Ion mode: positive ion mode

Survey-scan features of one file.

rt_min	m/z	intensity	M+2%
6.38	356.278	5.6e3	-
6.38	405.468	5.3e3	-
6.38	121.064	2.2e3	-
6.38	573.300	2.2e3	-
6.38	502.336	2.2e3	-
6.39	118.065	1.3e4	-
6.39	428.325	8.5e3	-
6.39	227.127	2.8e3	-
6.39	377.209	3.7e3	-
6.40	239.969	7.9e3	-
6.40	435.309	5.7e3	-
6.40	530.323	4.2e3	-
6.40	422.324	6.0e3	-
6.40	217.107	3.6e3	-
6.40	282.903	3.5e3	-
6.40	463.263	2.5e3	-
6.41	408.293	2.6e3	-
6.41	165.046	2.2e3	-
6.42	239.966	7.5e3	-
6.43	316.230	1.4e4	-
6.43	125.086	3.3e3	-
6.44	165.989	4.1e3	-
6.44	168.023	2.3e3	-
6.45	480.531	4.4e3	-
6.45	301.075	3.3e3	-
6.45	498.229	3.2e3	-
6.45	251.642	2.6e3	-
6.45	301.608	2.5e3	-
6.45	536.228	2.4e3	-
6.45	339.288	1.3e4	-
6.45	462.298	1.2e4	-
6.46	125.083	3.1e3	-
6.46	520.305	3.0e3	-
6.47	284.330	6.8e3	-
6.47	289.661	5.7e3	-
6.47	485.262	4.5e3	-
6.47	475.412	4.0e3	-
6.47	314.642	3.9e3	-
6.47	258.133	2.4e3	-
6.47	629.307	2.4e3	-
6.47	322.631	9.6e3	-
6.47	623.299	5.8e3	-
6.47	289.658	5.3e3	-
6.47	560.311	4.4e3	-
6.47	541.329	3.2e3	-
6.47	590.331	2.8e3	-
6.47	331.128	2.4e3	-
6.47	258.130	2.4e3	-
6.47	629.315	2.4e3	-
6.47	177.958	2.2e3	-
6.48	504.344	8.7e3	-
6.48	476.244	8.6e3	-
6.48	272.666	6.3e3	-
6.48	525.301	3.9e3	-
6.48	562.245	3.1e3	-
6.48	266.287	2.9e3	-
6.48	499.298	2.9e3	-
6.48	438.515	2.7e3	-
6.48	456.218	2.5e3	-
6.48	331.621	2.3e3	-
6.48	238.627	1.3e4	-
6.48	433.201	5.8e3	-
6.48	260.658	5.6e3	-
6.48	506.279	2.9e3	-
6.49	448.339	4.6e3	-
6.49	372.346	8.5e3	-
6.49	426.570	6.5e3	-
6.49	82.018	2.7e3	-
6.50	530.322	8.5e3	-
6.50	400.305	4.3e3	-
6.50	476.375	2.6e3	-
6.50	271.158	2.3e3	-
6.51	318.879	9.0e3	-
6.51	338.346	7.5e3	-
6.51	280.099	7.2e3	-
6.51	231.910	7.0e3	-
6.51	77.039	3.9e3	-
6.52	151.035	5.0e3	-
6.52	637.266	2.8e3	-
6.52	572.369	1.1e4	-
6.52	305.661	2.8e3	-
6.52	621.294	2.4e3	-
6.53	343.287	2.6e3	-
6.53	365.133	2.2e3	-
6.53	363.319	4.3e3	-
6.54	300.991	7.0e3	14
6.55	282.907	3.4e3	-
6.55	480.306	7.8e3	-
6.55	301.140	6.6e3	-
6.55	399.176	6.5e3	-
6.55	510.355	2.6e3	-
6.55	259.157	2.4e3	-
6.56	508.304	4.0e3	-
6.56	550.350	2.4e3	-
6.56	574.310	2.3e3	-
6.56	343.285	2.7e3	-
6.56	371.099	2.7e3	-
6.56	298.348	2.7e3	-
6.56	367.284	2.6e3	-
6.56	355.070	2.5e3	-
6.56	428.335	2.3e3	-
6.57	762.587	2.7e3	-
6.57	257.975	2.6e3	-
6.57	427.304	4.5e3	-
6.57	273.914	2.9e3	-
6.58	421.232	2.6e3	-
6.59	239.966	7.1e3	-
6.59	365.132	2.1e3	-
6.61	413.264	2.6e3	-
6.61	452.371	7.9e3	12
6.61	502.262	2.7e3	-
6.62	251.632	3.7e3	-
6.62	824.535	2.8e3	-
6.62	459.220	2.6e3	-
6.62	251.636	3.9e3	-
6.62	326.379	3.3e3	-
6.62	229.142	3.0e3	-
6.63	282.907	3.5e3	-
6.63	508.377	8.4e3	-
6.63	506.357	2.7e3	-
6.64	780.509	5.0e3	-
6.64	412.778	2.3e3	-
6.64	293.662	2.2e3	-
6.65	548.370	8.3e3	-
6.65	293.666	2.2e3	-
6.65	343.285	3.4e3	-
6.65	468.309	2.5e3	-
6.66	414.355	5.0e3	-
6.66	440.412	3.5e3	-
6.66	129.979	2.1e3	-
6.67	736.481	7.3e3	-
6.67	297.240	3.6e3	-
6.67	341.266	3.1e3	-
6.68	510.355	7.5e3	-
6.68	810.587	2.9e3	-
6.68	217.107	4.4e3	-
6.68	766.531	3.0e3	-
6.68	229.142	2.9e3	-
6.69	309.277	5.0e3	-
6.69	256.954	2.3e3	-
6.69	168.023	2.2e3	-
6.70	692.456	7.7e3	7
6.70	280.160	2.4e3	-
6.70	506.324	2.3e3	-
6.70	722.504	4.8e3	-
6.70	394.349	3.7e3	-
6.70	345.195	2.6e3	-
6.71	151.096	7.6e3	-
6.71	343.224	7.6e3	-
6.71	282.903	3.3e3	-
6.71	389.222	3.2e3	-
6.71	267.250	3.1e3	-
6.71	366.320	2.5e3	-
6.72	311.277	3.4e3	-
6.72	228.233	6.9e3	-
6.72	330.249	3.0e3	-
6.73	678.477	6.1e3	-
6.73	452.316	2.5e3	-
6.74	648.431	6.0e3	-
6.74	125.083	3.4e3	-
6.74	360.362	3.1e3	-
6.74	443.251	2.5e3	-
6.74	634.449	7.5e3	-
6.74	398.763	2.2e3	-
6.75	217.104	4.7e3	-
6.76	217.107	4.8e3	-
6.77	604.404	5.1e3	-
6.77	421.271	4.8e3	-
6.77	413.270	3.1e3	-
6.77	282.903	3.1e3	-
6.77	590.425	8.0e3	-
6.78	166.108	2.2e3	-
6.79	551.355	2.3e3	-
6.79	546.398	8.4e3	13
6.79	677.337	3.6e3	-
6.79	273.914	3.5e3	-
6.80	82.014	2.3e3	-
6.80	560.380	4.2e3	-
6.80	464.305	2.2e3	-
6.81	507.328	4.3e3	-
6.81	502.374	6.4e3	-
6.82	463.302	6.1e3	-
6.82	458.346	4.3e3	-
6.82	226.160	2.6e3	-
6.83	419.275	9.0e3	-
6.83	115.963	4.8e3	-
6.83	282.907	3.1e3	-
6.83	82.016	2.6e3	-
6.84	375.249	9.4e3	-
6.84	428.333	2.6e3	-
6.84	266.935	2.1e3	-
6.85	516.354	3.7e3	-
6.85	452.314	3.4e3	-
6.85	231.907	2.6e3	-
6.86	239.966	5.9e3	-
6.86	229.142	3.0e3	-
6.87	472.362	2.3e3	-
6.88	360.361	1.2e4	-
6.88	482.325	8.9e3	-
6.88	341.303	6.4e3	-
